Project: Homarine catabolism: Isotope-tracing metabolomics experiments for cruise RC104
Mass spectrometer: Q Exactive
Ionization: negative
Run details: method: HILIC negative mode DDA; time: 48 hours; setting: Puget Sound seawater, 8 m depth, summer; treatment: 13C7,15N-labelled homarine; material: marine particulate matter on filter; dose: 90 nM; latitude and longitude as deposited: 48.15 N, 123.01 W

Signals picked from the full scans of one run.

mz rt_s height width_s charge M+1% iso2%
100.0026 258 2.3e4 19 - - -
93.0081 258 2.1e4 27 - - -
212.0249 258 1.7e4 95 - - -
158.9552 260 2.1e4 44 - - -
457.1375 260 1.9e4 22 - - -
132.8666 260 1.9e4 29 - - -
211.2786 261 5.6e4 14 - - -
212.8739 261 5.5e4 16 - - -
169.9277 261 2.0e4 47 - - -
201.0760 261 1.7e4 41 - - -
312.0107 261 1.5e4 12 - - -
184.0064 261 1.2e4 30 - - -
72.9917 263 2.2e4 26 - - -
474.2848 263 1.3e4 38 - - -
92.0240 264 8.0e4 5 - - -
132.0554 264 7.5e4 6 - - -
82.0284 264 6.2e4 6 - - -
65.0132 264 6.0e4 9 - - -
148.0505 264 4.6e4 6 - - -
110.0346 264 4.6e4 7 - - -
152.0375 264 4.2e4 30 - - -
124.0504 264 4.1e4 5 - - -
97.0393 264 3.5e4 7 - - -
131.0346 264 3.4e4 7 - - -
99.0074 264 3.1e4 26 - - -
135.0662 264 2.3e4 13 - - -
125.0343 264 1.9e4 7 - - -
265.1568 264 1.5e4 6 - - -
96.9103 264 1.4e4 39 - - -
74.0234 264 1.4e4 7 - - -
211.2792 265 5.6e4 21 - - -
154.0862 265 5.3e4 144 - - -
61.0360 265 5.2e4 13 - - -
139.0058 265 4.2e4 26 - - -
192.0517 265 3.0e4 29 - - -
212.0257 265 2.4e4 27 3 52 -
211.0662 265 1.5e4 9 - - -
111.0438 265 1.5e4 23 - - -
135.0345 265 1.3e4 18 - - -
61.0254 266 2.3e4 11 - - -
77.9682 266 1.4e4 25 - - -
61.0213 266 1.3e4 25 - - -
187.0238 268 4.0e4 23 - - -
131.0701 268 1.5e4 73 - - -
182.9303 268 1.3e4 12 - - -
212.1310 269 3.9e4 86 - - -
172.9568 271 4.0e4 103 - - -
125.8990 271 2.4e4 45 - - -
212.1238 271 2.1e4 36 - - -
108.9951 271 1.8e4 22 - - -
121.0030 272 2.6e4 69 - - -
159.0287 272 1.5e4 71 - - -
157.0096 272 1.2e4 19 - - -
154.9462 273 1.6e4 39 - - -
171.1016 274 1.6e4 57 - - -
143.0338 274 1.3e4 11 - - -
236.1242 276 1.5e4 23 - - -
250.0361 276 1.5e4 25 - - -
207.0879 277 1.9e4 18 - - -
61.0168 280 1.0e5 5 - - -
310.8772 280 1.7e4 25 - - -
149.0596 280 1.3e4 21 - - -
61.1149 281 7.0e4 9 - - -
145.0507 281 4.0e4 10 - - -
213.0110 281 1.9e4 29 - - -
112.9842 281 1.7e4 51 - - -
265.1570 281 1.5e4 63 - - -
93.0080 281 1.4e4 11 - - -
61.0038 281 1.3e4 9 - - -
61.0003 282 1.0e5 16 - - -
132.0554 283 8.7e4 13 - - -
130.0397 283 3.1e4 15 - - -
118.0397 283 2.7e4 15 - - -
163.0612 283 2.2e4 9 - - -
94.9125 283 2.1e4 37 - - -
186.0774 283 1.8e4 11 - - -
99.9244 285 1.4e4 15 - - -
288.0710 286 1.8e4 30 - - -
168.0325 288 1.5e4 18 - - -
180.9570 289 1.9e4 73 - - -
172.0968 289 1.7e4 16 - - -
61.0160 291 2.7e4 12 - - -
207.0656 292 5.7e4 77 - - -
188.9044 292 1.7e4 14 - - -
328.0634 292 1.2e4 14 - - -
211.8819 294 1.7e4 18 - - -
91.0287 296 7.5e4 8 - - -
134.0347 296 2.9e4 5 - - -
65.9972 296 1.8e4 20 - - -
138.0660 296 1.4e4 18 - - -
134.0711 296 1.3e4 8 - - -
132.0554 297 7.8e4 7 - - -
105.0444 297 4.9e4 6 - - -
136.0400 297 1.8e4 15 - - -
329.0846 298 4.0e4 22 - - -
61.0032 298 1.5e4 25 - - -
95.9841 298 1.3e4 34 - - -
211.7861 298 1.2e4 12 - - -
61.1148 300 9.6e4 8 - - -
207.9442 300 3.2e4 49 - - -
360.7142 300 1.2e4 12 - - -
61.9902 301 4.1e4 10 - - -
61.0364 301 2.1e4 21 - - -
125.0594 301 1.5e4 22 - - -
211.2787 302 4.8e4 10 - - -
212.8741 302 4.7e4 10 - - -
61.0360 302 4.3e4 34 - - -
231.9427 302 4.0e4 16 - - -
129.0180 302 3.1e4 39 - - -
266.0890 302 3.0e4 32 - - -
161.9125 302 1.9e4 17 - - -
316.7385 302 1.5e4 16 - - -
161.0445 302 1.3e4 20 - - -
294.1788 302 1.3e4 58 - - -
211.9114 303 4.6e4 5 - - -
212.2361 303 3.8e4 15 - - -
401.8978 303 2.1e4 17 - - -
61.0003 305 9.6e4 8 - - -
61.0169 305 9.3e4 8 - - -
91.0287 305 9.1e4 12 - - -
132.0554 305 7.4e4 11 - - -
92.0240 305 6.6e4 7 - - -
145.0507 305 6.6e4 12 - - -
62.9840 305 5.7e4 25 - - -
120.0554 305 4.5e4 13 - - -
105.0444 305 4.0e4 17 - - -
65.0131 305 3.9e4 19 - - -
131.0348 305 3.7e4 9 - - -
133.0504 305 3.5e4 9 - - -
111.0550 305 3.1e4 21 - - -
157.0508 305 2.1e4 8 - - -
171.1016 305 1.8e4 13 - - -
245.8943 305 1.7e4 13 - - -
124.9827 305 1.5e4 9 - - -
110.0346 306 3.8e4 10 - - -
137.0497 306 3.2e4 37 - - -
138.0659 306 2.9e4 8 - - -
243.8987 306 2.8e4 25 - - -
137.0434 306 2.8e4 30 - - -
121.0506 306 2.7e4 17 - - -
248.8930 306 2.4e4 17 - - -
159.0662 306 2.1e4 19 - - -
244.1297 306 2.1e4 21 - - -
212.1224 306 1.7e4 52 - - -
101.0342 306 1.4e4 21 - - -
198.0452 306 1.3e4 15 - - -
62.0123 307 2.1e4 13 - - -
217.8349 307 1.9e4 64 - - -
118.0397 309 2.5e4 9 - - -
171.0665 309 2.4e4 18 - - -
96.0553 309 2.2e4 22 - - -
241.8983 309 1.4e4 28 - - -
337.9074 309 1.3e4 13 - - -
138.0467 310 2.0e4 33 - - -
135.0429 311 9.1e4 42 - - -
61.9779 311 2.7e4 58 - - -
292.9224 311 1.7e4 44 - - -
92.9999 313 7.0e4 22 - - -
63.9994 313 3.3e4 259 - - -
125.8990 313 2.4e4 15 - - -
219.0500 313 1.6e4 36 - - -
197.0419 314 8.1e4 23 - - -
258.1456 314 1.6e4 23 - - -
142.0498 314 1.3e4 8 - - -
196.0641 314 1.2e4 9 - - -
316.9205 315 2.7e4 35 - - -
130.0398 316 3.1e4 17 - - -
273.0759 316 1.9e4 30 - - -
212.0253 316 1.7e4 92 - - -
93.0080 316 1.3e4 25 - - -
101.9795 318 4.3e4 68 - - -
252.9297 318 2.9e4 39 - - -
199.1694 318 2.9e4 111 - - -
316.7385 318 1.5e4 31 - - -
211.9527 319 1.3e4 25 - - -
215.8367 320 3.2e4 38 - - -
207.0866 320 2.2e4 26 - - -
61.0167 322 1.0e5 10 - - -
61.1149 322 9.5e4 26 - - -
61.9903 322 3.2e4 31 - - -
236.1241 322 1.8e4 26 - - -
135.0346 322 1.3e4 24 - - -
172.9568 322 1.3e4 14 - - -
212.2382 324 1.9e4 18 - - -
61.0255 324 1.9e4 66 - - -
108.0190 326 1.3e4 10 - - -
211.2787 327 4.1e4 29 - - -
158.9552 327 1.9e4 18 - - -
215.9929 327 1.8e4 38 - - -
121.0506 328 2.8e4 10 - - -
150.0661 328 2.5e4 10 - - -
157.0506 328 2.4e4 9 - - -
147.0664 328 2.4e4 23 - - -
65.9972 328 2.3e4 10 - - -
131.0351 328 2.1e4 8 - - -
235.9530 328 1.8e4 55 - - -
337.9075 328 1.5e4 12 - - -
156.9954 328 1.4e4 8 - - -
401.8981 328 1.4e4 13 - - -
115.0052 328 1.3e4 112 - - -
